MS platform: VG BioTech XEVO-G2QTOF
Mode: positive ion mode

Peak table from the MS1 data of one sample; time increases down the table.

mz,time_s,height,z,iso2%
169.978,422,2.4e2,-,-
186.982,422,2.0e2,-,-
163.040,422,2.7e2,-,-
153.124,422,1.3e2,-,-
128.950,422,2.3e2,-,-
149.930,422,1.9e2,-,-
190.958,422,1.4e2,-,-
183.137,422,1.6e2,-,-
211.170,422,1.1e2,-,-
130.048,422,1.6e2,-,-
112.518,422,1.6e2,-,-
253.214,422,1.5e2,-,-
293.206,423,1.1e2,-,-
169.975,423,1.7e2,-,-
197.156,423,1.7e2,-,-
153.128,423,1.2e2,-,-
184.989,423,2.7e2,-,-
158.003,423,1.5e2,-,-
163.037,424,2.7e2,-,-
90.502,424,1.8e2,-,-
147.115,424,1.3e2,-,-
130.963,424,1.3e2,-,-
190.960,424,1.2e2,-,-
295.225,424,1.1e2,-,-
214.088,424,2.8e2,-,-
223.988,424,2.5e2,-,-
224.163,424,1.6e2,-,-
141.985,424,1.6e2,-,-
293.219,424,1.6e2,-,-
94.045,424,1.3e2,-,-
251.200,426,1.9e2,-,-
185.153,426,1.4e2,-,-
251.141,426,1.2e2,-,-
102.033,426,1.6e2,-,-
128.952,426,2.1e2,-,-
190.954,426,1.8e2,-,-
183.139,426,1.3e2,-,-
158.002,426,1.5e2,-,-
156.993,426,1.3e2,-,-
139.988,427,3.3e2,-,-
153.131,427,2.4e2,-,-
171.148,427,2.1e2,-,-
267.193,427,1.2e2,-,-
148.061,427,1.1e2,-,-
186.955,427,2.0e2,-,-
147.117,427,1.5e2,-,-
128.948,427,1.3e2,-,-
113.018,427,1.2e2,-,-
113.058,427,1.7e2,-,-
255.161,427,1.4e2,-,-
169.984,427,1.3e2,-,-
91.505,428,1.7e2,-,-
169.970,428,1.5e2,-,-
227.159,428,1.4e2,-,-
149.133,428,1.7e2,-,-
171.996,428,1.2e2,-,-
153.130,429,1.8e2,-,-
184.985,429,3.3e2,-,-
90.503,429,2.2e2,-,-
110.023,429,1.7e2,-,-
113.014,430,1.9e2,-,-
186.957,430,1.3e2,-,-
199.170,430,1.8e2,-,-
147.927,430,1.4e2,-,-
186.978,430,1.4e2,-,-
199.164,430,1.3e2,-,-
90.505,430,2.9e2,-,-
169.975,430,1.8e2,-,-
110.020,431,3.1e2,-,-
223.984,431,1.3e2,-,-
157.999,431,1.6e2,-,-
186.962,432,1.4e2,-,-
111.520,432,3.3e2,-,-
188.960,432,2.1e2,-,-
112.517,432,1.7e2,-,-
184.982,432,2.6e2,-,-
185.151,433,2.2e2,-,-
167.143,433,2.2e2,-,-
163.040,433,2.1e2,-,-
224.165,433,3.0e2,-,-
197.157,433,1.2e2,-,-
149.929,433,1.1e2,-,-
184.984,434,3.6e2,-,-
182.984,434,1.6e2,-,-
130.007,434,1.2e2,-,-
130.966,434,1.8e2,-,-
186.958,434,1.6e2,-,-
523.208,434,1.3e2,-,-
171.146,434,1.1e2,-,-
142.124,434,1.7e2,-,-
90.507,436,2.8e2,-,-
112.516,436,1.7e2,-,-
171.996,436,1.5e2,-,-
140.997,436,1.3e2,-,-
112.519,436,1.3e2,-,-
178.987,436,1.1e2,-,-
204.139,437,2.7e2,-,-
199.167,437,1.9e2,-,-
158.000,437,1.2e2,-,-
163.036,437,2.3e2,-,-
251.202,437,1.8e2,-,-
131.533,437,1.4e2,-,-
184.987,437,2.6e2,-,-
111.522,437,2.3e2,-,-
151.035,437,1.1e2,-,-
113.014,437,1.1e2,-,-
141.981,437,1.8e2,-,-
113.018,438,2.8e2,-,-
186.981,438,1.9e2,-,-
91.501,438,1.4e2,-,-
184.992,438,1.9e2,-,-
228.271,438,1.5e2,-,-
223.987,438,1.3e2,-,-
253.215,438,1.4e2,-,-
156.988,438,1.3e2,-,-
158.005,439,1.5e2,-,-
500.240,439,1.4e2,-,-
537.195,439,1.3e2,-,-
169.979,439,2.4e2,-,-
147.932,439,2.0e2,-,-
253.220,439,1.7e2,-,-
223.993,439,1.2e2,-,-
186.956,439,2.0e2,-,-
139.991,439,1.7e2,-,-
184.987,440,3.0e2,-,-
230.248,440,1.5e2,-,-
190.959,440,2.1e2,-,-
295.227,440,1.7e2,-,-
381.075,440,1.1e2,-,-
130.966,440,1.7e2,-,-
163.038,440,2.7e2,-,-
186.984,440,1.5e2,-,-
130.048,440,1.1e2,-,-
147.932,441,1.8e2,-,-
251.195,441,1.1e2,-,-
156.991,441,2.0e2,-,-
188.956,441,1.9e2,-,-
163.042,441,1.8e2,-,-
158.007,441,1.3e2,-,-
185.151,441,1.2e2,-,-
112.519,441,2.4e2,-,-
186.979,441,1.1e2,-,-
190.954,442,1.8e2,-,-
186.954,442,1.2e2,-,-
213.184,442,1.1e2,-,-
158.986,442,1.2e2,-,-
130.007,442,1.1e2,-,-
91.503,442,2.4e2,-,-
153.127,442,1.8e2,-,-
158.003,442,1.2e2,-,-
230.241,442,1.2e2,-,-
182.985,443,2.3e2,-,-
199.167,443,2.8e2,-,-
308.091,443,1.5e2,-,-
293.208,443,1.2e2,-,-
130.051,444,1.6e2,-,-
151.034,444,1.3e2,-,-
224.166,444,2.2e2,-,-
465.226,445,1.8e2,-,-
186.958,445,1.5e2,-,-
181.158,445,1.1e2,-,-
139.987,446,3.0e2,-,-
185.153,446,1.5e2,-,-
142.122,447,1.7e2,-,-
188.958,447,1.6e2,-,-
245.082,447,1.6e2,-,-
150.022,447,1.2e2,-,-
171.142,447,1.2e2,-,-
94.045,447,1.2e2,-,-
223.987,448,1.9e2,-,-
154.990,448,1.3e2,-,-
128.950,448,1.6e2,-,-
91.504,448,1.4e2,-,-
158.002,448,1.2e2,-,-
171.147,449,1.3e2,-,-
130.967,449,1.8e2,-,-
169.978,449,1.7e2,-,-
182.960,449,1.5e2,-,-
387.183,449,1.7e2,-,-
169.976,449,1.7e2,-,-
142.119,449,1.1e2,-,-
102.031,449,1.1e2,-,-
163.036,450,2.8e2,-,-
224.162,450,2.1e2,-,-
211.167,450,1.1e2,-,-
139.990,450,2.1e2,-,-
253.217,450,1.7e2,-,-
387.186,450,1.5e2,-,-
251.203,450,1.4e2,-,-
147.931,451,1.4e2,-,-
163.149,451,1.4e2,-,-
91.502,451,2.6e2,-,-
131.534,451,1.7e2,-,-
188.955,451,1.1e2,-,-
224.167,451,2.3e2,-,-
157.999,451,1.2e2,-,-
251.197,451,2.1e2,-,-
186.980,451,1.7e2,-,-
297.242,451,1.3e2,-,-
113.016,452,2.8e2,-,-
